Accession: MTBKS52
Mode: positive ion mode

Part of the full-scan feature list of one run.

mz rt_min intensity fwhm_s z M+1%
660.593 15.78 4.6e1 26 - -
113.021 15.78 4.6e1 13 - -
593.550 15.78 4.0e1 3 - -
635.598 15.78 3.4e1 6 - -
537.480 15.78 3.2e1 7 - -
814.451 15.78 1.7e1 3 - -
657.346 15.78 1.6e1 4 - -
576.513 15.79 7.5e1 17 1 53
662.609 15.79 6.3e1 4 - -
975.492 15.79 6.3e1 3 - -
393.203 15.79 5.5e1 4 - -
616.543 15.79 5.0e1 3 - -
565.514 15.79 4.4e1 6 - -
614.528 15.79 3.9e1 11 - -
498.471 15.79 3.1e1 15 - -
617.528 15.79 3.1e1 6 - -
521.446 15.79 2.7e1 5 - -
674.381 15.79 2.2e1 5 - -
507.258 15.79 2.1e1 4 - -
354.178 15.80 7.1e1 5 - -
548.486 15.80 5.1e1 5 - -
243.877 15.80 3.4e1 4 - -
561.476 15.80 2.5e1 7 - -
558.461 15.80 2.4e1 3 - -
601.216 15.80 2.4e1 6 - -
468.429 15.80 2.1e1 7 - -
612.604 15.80 2.1e1 7 - -
509.475 15.80 1.4e1 4 - -
620.565 15.80 7.0e1 6 - -
782.517 15.80 5.3e1 13 1 56
539.491 15.80 4.4e1 5 - -
595.558 15.80 4.1e1 10 - -
598.574 15.80 3.2e1 5 - -
927.155 15.80 2.1e1 10 - -
500.492 15.80 1.5e1 4 - -
186.979 15.81 4.2e1 8 - -
581.539 15.81 3.8e1 5 - -
569.550 15.81 3.2e1 6 - -
678.645 15.81 3.2e1 7 - -
525.485 15.81 3.2e1 14 - -
484.453 15.81 2.6e1 8 - -
113.969 15.81 2.2e1 6 - -
499.488 15.81 1.4e1 5 - -
538.497 15.82 7.4e1 12 - -
546.459 15.82 3.2e1 8 - -
670.569 15.82 2.5e1 4 - -
140.962 15.82 1.8e1 9 - -
540.507 15.83 6.0e1 3 - -
632.566 15.83 5.9e1 5 - -
522.469 15.83 5.0e1 12 - -
553.515 15.83 4.4e1 16 - -
635.586 15.83 3.0e1 5 - -
146.983 15.83 2.9e1 7 - -
675.612 15.83 2.3e1 4 - -
140.998 15.84 4.7e1 6 - -
567.524 15.84 4.4e1 5 - -
510.474 15.84 4.4e1 13 - -
672.589 15.84 3.6e1 4 - -
494.437 15.84 3.2e1 5 - -
456.433 15.84 1.4e1 5 - -
618.558 15.85 6.4e1 15 1 45
648.598 15.85 5.5e1 28 - -
642.563 15.85 3.1e1 2 - -
667.621 15.85 2.5e1 3 - -
484.461 15.85 2.4e1 6 - -
158.969 15.85 2.1e1 8 - -
665.630 15.85 2.1e1 4 - -
442.292 15.85 2.0e1 11 - -
215.120 15.85 2.0e1 12 - -
584.478 15.85 1.9e1 6 - -
545.467 15.85 1.5e1 5 - -
383.267 15.85 1.5e1 4 - -
562.499 15.86 6.5e1 34 - -
664.614 15.86 5.2e1 12 - -
511.469 15.86 2.2e1 3 - -
182.194 15.86 1.6e1 4 - -
102.133 15.86 1.5e1 5 - -
534.465 15.86 5.0e1 11 - -
497.459 15.86 1.9e1 15 - -
655.577 15.86 1.9e1 6 - -
284.907 15.86 1.7e1 3 - -
538.502 15.87 7.2e1 7 - -
184.986 15.87 6.5e1 10 - -
542.533 15.87 2.8e1 9 - -
537.472 15.87 2.7e1 5 - -
617.387 15.87 2.6e1 7 - -
620.575 15.88 7.6e1 5 - -
590.524 15.88 7.5e1 9 1 59
568.545 15.88 6.7e1 6 - -
650.616 15.88 4.8e1 6 - -
609.577 15.88 4.1e1 6 - -
546.470 15.88 3.8e1 13 - -
243.880 15.88 3.6e1 13 - -
559.455 15.88 2.4e1 4 - -
587.506 15.88 2.0e1 5 - -
486.464 15.88 2.0e1 4 - -
622.581 15.89 7.1e1 24 - -
628.534 15.89 3.5e1 9 - -
382.188 15.89 3.4e1 3 - -
229.134 15.89 2.3e1 5 - -
